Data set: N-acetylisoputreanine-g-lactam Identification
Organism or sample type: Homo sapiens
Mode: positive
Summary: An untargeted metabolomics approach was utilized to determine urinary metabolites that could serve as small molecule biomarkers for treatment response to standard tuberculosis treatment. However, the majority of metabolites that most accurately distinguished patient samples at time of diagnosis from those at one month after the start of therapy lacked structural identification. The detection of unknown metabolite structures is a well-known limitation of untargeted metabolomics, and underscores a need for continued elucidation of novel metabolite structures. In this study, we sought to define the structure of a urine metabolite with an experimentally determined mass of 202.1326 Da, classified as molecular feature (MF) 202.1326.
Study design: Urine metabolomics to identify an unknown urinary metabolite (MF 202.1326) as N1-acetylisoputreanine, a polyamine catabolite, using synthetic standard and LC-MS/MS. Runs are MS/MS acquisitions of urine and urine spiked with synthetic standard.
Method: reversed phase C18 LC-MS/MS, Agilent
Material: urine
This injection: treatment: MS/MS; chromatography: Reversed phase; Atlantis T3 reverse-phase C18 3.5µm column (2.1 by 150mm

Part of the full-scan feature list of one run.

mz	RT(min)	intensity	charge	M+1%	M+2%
123.063	26.98	2.4e3	-	-	-
221.999	26.98	1.6e3	-	-	-
111.054	26.98	1.4e3	-	-	-
261.029	26.98	1.4e3	-	-	-
100.934	26.99	2.2e3	-	-	-
87.086	26.99	2.1e3	-	-	-
433.043	27.01	2.4e3	-	-	-
61.263	27.02	1.8e3	-	-	-
113.049	27.02	1.6e3	-	-	-
126.943	27.02	1.5e3	-	-	-
131.073	27.02	1.5e3	-	-	-
219.206	27.02	1.3e3	-	-	-
201.159	27.03	2.7e3	-	-	-
131.985	27.04	2.5e3	-	-	-
146.083	27.04	2.0e3	-	-	-
154.065	27.04	1.5e3	-	-	-
138.057	27.05	2.7e3	-	-	-
217.193	27.05	1.3e3	-	-	-
130.087	27.07	2.2e3	-	-	-
113.053	27.07	2.1e3	-	-	-
158.972	27.08	2.1e3	-	-	-
129.056	27.08	1.7e3	-	-	-
105.036	27.10	2.4e3	-	-	-
61.302	27.10	1.5e3	-	-	-
123.061	27.12	2.3e3	-	-	-
170.960	27.12	1.7e3	-	-	-
150.938	27.12	1.7e3	-	-	-
159.968	27.12	1.4e3	-	-	-
61.230	27.13	2.3e3	-	-	-
160.097	27.13	2.0e3	-	-	-
105.040	27.14	2.2e3	-	-	-
183.148	27.15	2.1e3	-	-	-
219.208	27.15	1.4e3	-	-	-
118.017	27.16	3.0e3	-	-	-
154.069	27.16	1.3e3	-	-	-
168.962	27.17	2.9e3	-	-	-
230.992	27.17	2.9e3	-	-	-
132.965	27.17	1.4e3	-	-	-
86.063	27.19	2.0e3	-	-	-
126.940	27.20	2.0e3	-	-	-
119.086	27.20	1.5e3	-	-	-
101.232	27.22	1.4e3	-	-	-
101.061	27.23	2.9e3	-	-	-
61.279	27.23	1.7e3	-	-	-
131.073	27.23	1.4e3	-	-	-
125.042	27.24	2.8e3	-	-	-
255.033	27.24	2.7e3	-	-	-
159.014	27.24	1.5e3	-	-	-
163.131	27.24	1.3e3	-	-	-
123.063	27.25	2.3e3	-	-	-
219.996	27.25	1.7e3	-	-	-
182.988	27.26	2.9e3	-	-	-
98.995	27.26	2.0e3	-	-	-
215.997	27.26	1.5e3	-	-	-
105.036	27.27	2.7e3	-	-	-
221.998	27.27	1.7e3	-	-	-
173.986	27.27	1.5e3	-	-	-
255.031	27.28	2.6e3	-	-	-
100.999	27.30	1.5e3	-	-	-
100.396	27.32	2.9e3	-	-	-
160.142	27.32	1.8e3	-	-	-
160.100	27.33	1.7e3	-	-	-
100.690	27.33	1.4e3	-	-	-
176.995	27.34	2.6e3	-	-	-
100.419	27.34	2.6e3	-	-	-
61.262	27.34	1.9e3	-	-	-
173.082	27.34	1.7e3	-	-	-
153.077	27.34	1.6e3	-	-	-
87.090	27.36	2.2e3	-	-	-
140.064	27.36	1.4e3	-	-	-
130.088	27.37	2.3e3	-	-	-
73.065	27.37	1.8e3	-	-	-
162.965	27.37	1.6e3	-	-	-
132.968	27.37	1.3e3	-	-	-
222.988	27.38	2.5e3	-	-	-
113.059	27.38	2.3e3	-	-	-
126.944	27.38	1.4e3	-	-	-
261.030	27.38	1.4e3	-	-	-
202.051	27.39	1.9e3	-	-	-
101.238	27.39	1.5e3	-	-	-
146.981	27.39	1.4e3	-	-	-
219.998	27.40	1.8e3	-	-	-
159.017	27.40	1.5e3	-	-	-
169.992	27.40	1.3e3	-	-	-
176.996	27.43	2.4e3	-	-	-
202.055	27.43	1.7e3	-	-	-
158.972	27.44	2.1e3	-	-	-
141.104	27.44	1.6e3	-	-	-
113.057	27.45	1.8e3	-	-	-
119.084	27.45	1.3e3	-	-	-
126.940	27.46	1.8e3	-	-	-
132.964	27.46	1.3e3	-	-	-
255.033	27.47	2.8e3	-	-	-
146.083	27.49	2.4e3	-	-	-
179.008	27.49	1.4e3	-	-	-
144.105	27.50	2.6e3	-	-	-
123.016	27.50	2.1e3	-	-	-
168.070	27.50	1.8e3	-	-	-
172.987	27.50	1.5e3	-	-	-
151.100	27.50	1.4e3	-	-	-
153.072	27.51	1.8e3	-	-	-
221.996	27.51	1.5e3	-	-	-
211.113	27.51	1.4e3	-	-	-
61.278	27.53	1.7e3	-	-	-
183.147	27.54	1.9e3	-	-	-
100.476	27.55	2.2e3	-	-	-
138.057	27.55	2.0e3	-	-	-
91.042	27.56	1.7e3	-	-	-
184.984	27.56	1.6e3	-	-	-
133.105	27.57	2.4e3	-	-	-
299.024	27.57	2.2e3	-	-	-
127.041	27.57	1.5e3	-	-	-
116.975	27.57	1.3e3	-	-	-
182.987	27.58	2.3e3	-	-	-
144.100	27.59	2.4e3	-	-	-
109.102	27.59	1.8e3	-	-	-
145.121	27.60	2.0e3	-	-	-
239.154	27.60	1.7e3	-	-	-
207.112	27.62	2.7e3	-	-	-
113.053	27.62	1.9e3	-	-	-
207.156	27.62	1.8e3	-	-	-
150.939	27.62	1.6e3	-	-	-
159.015	27.62	1.5e3	-	-	-
154.067	27.62	1.4e3	-	-	-
170.962	27.64	1.4e3	-	-	-
173.986	27.64	1.3e3	-	-	-
145.118	27.65	1.9e3	-	-	-
172.046	27.65	1.4e3	-	-	-
61.230	27.66	2.4e3	-	-	-
101.233	27.66	1.5e3	-	-	-
222.985	27.67	2.8e3	-	-	-
173.082	27.67	1.3e3	-	-	-
168.067	27.69	2.3e3	-	-	-
201.011	27.70	1.3e3	-	-	-
433.047	27.71	2.0e3	-	-	-
239.151	27.71	1.6e3	-	-	-
87.091	27.72	2.1e3	-	-	-
207.114	27.74	2.8e3	-	-	-
146.083	27.74	2.2e3	-	-	-
222.000	27.74	1.6e3	-	-	-
120.947	27.74	1.4e3	-	-	-
131.098	27.74	1.3e3	-	-	-
116.978	27.75	1.3e3	-	-	-
105.040	27.76	2.4e3	-	-	-
103.041	27.76	1.4e3	-	-	-
150.942	27.76	1.3e3	-	-	-
159.013	27.77	1.4e3	-	-	-
61.296	27.78	1.6e3	-	-	-
379.027	27.78	1.5e3	-	-	-
211.108	27.78	1.4e3	-	-	-
133.104	27.79	2.7e3	-	-	-
160.095	27.79	1.7e3	-	-	-
273.005	27.79	1.3e3	-	-	-
129.103	27.80	2.4e3	-	-	-
61.225	27.80	2.4e3	-	-	-
181.073	27.80	2.1e3	-	-	-
153.074	27.80	1.9e3	-	-	-
132.966	27.80	1.5e3	-	-	-
201.160	27.81	2.8e3	-	-	-
175.995	27.81	1.4e3	-	-	-
299.021	27.82	1.9e3	-	-	-
219.998	27.82	1.7e3	-	-	-
111.051	27.82	1.6e3	-	-	-
173.990	27.82	1.4e3	-	-	-
118.015	27.85	2.3e3	-	-	-
153.070	27.85	1.7e3	-	-	-
119.087	27.85	1.4e3	-	-	-
217.192	27.86	1.5e3	-	-	-
162.973	27.86	1.4e3	-	-	-
129.017	27.87	2.0e3	-	-	-
239.154	27.87	1.7e3	-	-	-
103.079	27.87	1.6e3	-	-	-
61.324	27.87	1.5e3	-	-	-
102.052	27.88	2.7e3	-	-	-
222.986	27.89	2.4e3	-	-	-
219.996	27.89	1.8e3	-	-	-
173.986	27.89	1.4e3	-	-	-
217.193	27.89	1.3e3	-	-	-
91.045	27.90	1.4e3	-	-	-
232.992	27.92	1.9e3	-	-	-
100.932	27.92	1.8e3	-	-	-
251.183	27.92	1.5e3	-	-	-
299.023	27.93	1.8e3	-	-	-
170.963	27.93	1.5e3	-	-	-
182.988	27.95	2.3e3	-	-	-
113.055	27.95	2.1e3	-	-	-
379.025	27.95	1.7e3	-	-	-
125.041	27.96	2.9e3	-	-	-
195.125	27.96	2.4e3	-	-	-
100.934	27.97	1.9e3	-	-	-
218.974	27.98	3.0e3	-	-	-
170.961	27.98	1.6e3	-	-	-
103.079	27.98	1.4e3	-	-	-
138.059	27.99	2.1e3	-	-	-
87.090	28.00	2.6e3	-	-	-
105.038	28.00	2.6e3	-	-	-
162.968	28.00	1.8e3	-	-	-
73.066	28.01	1.9e3	-	-	-
137.074	28.01	1.4e3	-	-	-
130.086	28.02	2.5e3	-	-	-
181.073	28.02	2.3e3	-	-	-
373.008	28.02	1.4e3	-	-	-
273.170	28.02	1.4e3	-	-	-
145.050	28.03	3.0e3	-	-	-
146.085	28.03	2.2e3	-	-	-
163.128	28.03	1.5e3	-	-	-
101.004	28.03	1.4e3	-	-	-
150.938	28.03	1.4e3	-	-	-
111.052	28.03	1.4e3	-	-	-
179.001	28.05	1.5e3	-	-	-
111.055	28.05	1.5e3	-	-	-
160.143	28.06	2.2e3	-	-	-
160.098	28.06	2.0e3	-	-	-
153.075	28.06	1.9e3	-	-	-
173.986	28.06	1.5e3	-	-	-
129.104	28.07	2.3e3	-	-	-
101.235	28.07	1.5e3	-	-	-
133.105	28.08	2.5e3	-	-	-
131.075	28.08	1.5e3	-	-	-
100.418	28.09	2.7e3	-	-	-
168.067	28.09	2.4e3	-	-	-
239.151	28.09	1.5e3	-	-	-
218.977	28.10	2.6e3	-	-	-
255.032	28.10	2.5e3	-	-	-
61.263	28.10	1.8e3	-	-	-
159.014	28.10	1.5e3	-	-	-
195.121	28.11	2.7e3	-	-	-
217.189	28.11	1.5e3	-	-	-
105.039	28.12	2.8e3	-	-	-
222.988	28.12	2.6e3	-	-	-
232.992	28.12	1.8e3	-	-	-
129.055	28.12	1.7e3	-	-	-
142.116	28.12	1.5e3	-	-	-
140.060	28.12	1.5e3	-	-	-
100.934	28.13	2.1e3	-	-	-
98.993	28.15	2.2e3	-	-	-
183.143	28.20	2.6e3	-	-	-
105.035	28.20	2.4e3	-	-	-
130.086	28.20	2.3e3	-	-	-
230.991	28.20	2.1e3	-	-	-
239.149	28.20	1.6e3	-	-	-
119.086	28.21	1.3e3	-	-	-
61.382	28.21	1.3e3	-	-	-
221.997	28.22	1.6e3	-	-	-
173.084	28.22	1.4e3	-	-	-
99.091	28.23	2.6e3	-	-	-
87.091	28.23	2.0e3	-	-	-
239.154	28.24	1.7e3	-	-	-
230.994	28.27	2.4e3	-	-	-
138.056	28.27	2.1e3	-	-	-
123.062	28.27	2.0e3	-	-	-
141.103	28.27	1.7e3	-	-	-
100.578	28.28	1.8e3	-	-	-
261.027	28.28	1.4e3	-	-	-
105.065	28.28	1.3e3	-	-	-
116.974	28.29	1.8e3	-	-	-
101.234	28.29	1.6e3	-	-	-
142.110	28.29	1.4e3	-	-	-
373.010	28.30	2.2e3	-	-	-
262.238	28.30	2.0e3	-	-	-
207.113	28.31	2.3e3	-	-	-
181.071	28.31	2.2e3	-	-	-
215.998	28.31	1.3e3	-	-	-
258.963	28.32	1.5e3	-	-	-
220.001	28.32	1.5e3	-	-	-
153.074	28.33	1.8e3	-	-	-
159.015	28.33	1.5e3	-	-	-
100.419	28.34	2.9e3	-	-	-
180.155	28.34	1.6e3	-	-	-
239.149	28.34	1.6e3	-	-	-
175.096	28.36	2.6e3	-	-	-
98.991	28.36	2.3e3	-	-	-
123.067	28.36	2.2e3	-	-	-
151.098	28.36	1.6e3	-	-	-
152.106	28.37	3.0e3	-	-	-
113.056	28.37	2.2e3	-	-	-
98.061	28.37	1.7e3	-	-	-
100.932	28.38	1.8e3	-	-	-
91.094	28.39	1.5e3	-	-	-
217.194	28.39	1.4e3	-	-	-
141.090	28.40	1.7e3	-	-	-
162.968	28.40	1.7e3	-	-	-
129.104	28.41	2.3e3	-	-	-
379.029	28.41	2.3e3	-	-	-
181.076	28.41	2.0e3	-	-	-
125.096	28.41	1.9e3	-	-	-
140.057	28.41	1.4e3	-	-	-
103.075	28.41	1.3e3	-	-	-
217.189	28.42	1.4e3	-	-	-
299.019	28.43	1.3e3	-	-	-
239.152	28.44	1.9e3	-	-	-
444.187	28.44	1.4e3	-	-	-
195.123	28.46	2.6e3	-	-	-
222.991	28.46	2.3e3	-	-	-
138.058	28.46	1.9e3	-	-	-
103.079	28.46	1.4e3	-	-	-
119.088	28.47	1.6e3	-	-	-
168.069	28.48	1.9e3	-	-	-
131.073	28.48	1.8e3	-	-	-
175.096	28.49	1.6e3	-	-	-
219.999	28.49	1.5e3	-	-	-
159.011	28.49	1.5e3	-	-	-
127.063	28.49	1.3e3	-	-	-
232.992	28.50	1.6e3	-	-	-
202.054	28.50	1.5e3	-	-	-
101.003	28.51	1.6e3	-	-	-
258.961	28.52	1.9e3	-	-	-
152.107	28.53	3.0e3	-	-	-
100.395	28.53	2.9e3	-	-	-
222.000	28.53	1.7e3	-	-	-
111.054	28.53	1.4e3	-	-	-
195.004	28.54	2.5e3	-	-	-
98.995	28.54	2.0e3	-	-	-
84.026	28.55	2.6e3	-	-	-
379.030	28.55	2.3e3	-	-	-
299.021	28.55	1.8e3	-	-	-
101.235	28.55	1.6e3	-	-	-
101.240	28.57	1.6e3	-	-	-
100.934	28.58	2.0e3	-	-	-
137.073	28.58	1.4e3	-	-	-
218.977	28.59	2.2e3	-	-	-
61.317	28.59	1.5e3	-	-	-
61.263	28.60	1.9e3	-	-	-
217.194	28.60	1.5e3	-	-	-
97.039	28.60	1.4e3	-	-	-
182.991	28.61	2.0e3	-	-	-
202.049	28.61	1.7e3	-	-	-
159.014	28.61	1.5e3	-	-	-
175.097	28.61	1.3e3	-	-	-
183.146	28.62	2.1e3	-	-	-
153.078	28.62	1.7e3	-	-	-
146.085	28.63	2.3e3	-	-	-
61.227	28.64	2.5e3	-	-	-
140.058	28.64	1.4e3	-	-	-
195.000	28.65	2.6e3	-	-	-
230.995	28.65	2.0e3	-	-	-
449.016	28.65	1.3e3	-	-	-
201.160	28.67	2.8e3	-	-	-
129.098	28.67	2.5e3	-	-	-
87.092	28.67	2.4e3	-	-	-
181.070	28.67	1.9e3	-	-	-
186.132	28.67	1.4e3	-	-	-
222.990	28.68	2.4e3	-	-	-
113.052	28.68	1.9e3	-	-	-
132.965	28.68	1.7e3	-	-	-
195.124	28.69	2.7e3	-	-	-
142.116	28.69	1.4e3	-	-	-
138.056	28.70	1.8e3	-	-	-
100.419	28.71	2.9e3	-	-	-
379.025	28.71	2.2e3	-	-	-
123.064	28.71	1.9e3	-	-	-
202.054	28.71	1.7e3	-	-	-
433.044	28.72	2.9e3	-	-	-
173.084	28.72	1.4e3	-	-	-
160.097	28.73	1.8e3	-	-	-
130.086	28.74	2.3e3	-	-	-
98.994	28.74	2.0e3	-	-	-
61.299	28.74	1.7e3	-	-	-
215.999	28.74	1.6e3	-	-	-
222.002	28.74	1.5e3	-	-	-
417.060	28.74	1.5e3	-	-	-
373.012	28.75	1.9e3	-	-	-
182.988	28.77	1.9e3	-	-	-
136.056	28.79	2.9e3	-	-	-
111.054	28.79	1.5e3	-	-	-
258.965	28.79	1.4e3	-	-	-
91.042	28.80	1.4e3	-	-	-
129.103	28.81	2.4e3	-	-	-
160.146	28.81	1.9e3	-	-	-
220.000	28.81	1.6e3	-	-	-
151.103	28.81	1.4e3	-	-	-
230.991	28.82	2.4e3	-	-	-
218.977	28.83	2.5e3	-	-	-
143.108	28.83	1.6e3	-	-	-
146.083	28.84	2.6e3	-	-	-
123.064	28.84	2.0e3	-	-	-
103.074	28.84	1.5e3	-	-	-
112.112	28.85	2.3e3	-	-	-
100.579	28.85	1.9e3	-	-	-
116.972	28.85	1.3e3	-	-	-
140.058	28.86	1.6e3	-	-	-
201.160	28.88	2.8e3	-	-	-
217.191	28.89	1.4e3	-	-	-
136.053	28.90	3.0e3	-	-	-
181.072	28.91	1.9e3	-	-	-
168.066	28.92	2.2e3	-	-	-
219.208	28.94	1.5e3	-	-	-
299.025	28.95	1.7e3	-	-	-
150.067	28.95	1.7e3	-	-	-
150.939	28.95	1.4e3	-	-	-
137.080	28.95	1.3e3	-	-	-
261.028	28.95	1.3e3	-	-	-
61.225	28.96	2.4e3	-	-	-
160.099	28.98	2.1e3	-	-	-
379.025	28.98	2.0e3	-	-	-
255.033	28.99	2.7e3	-	-	-
218.974	28.99	2.6e3	-	-	-
222.992	28.99	2.5e3	-	-	-
181.068	28.99	2.3e3	-	-	-
168.070	29.00	2.0e3	-	-	-
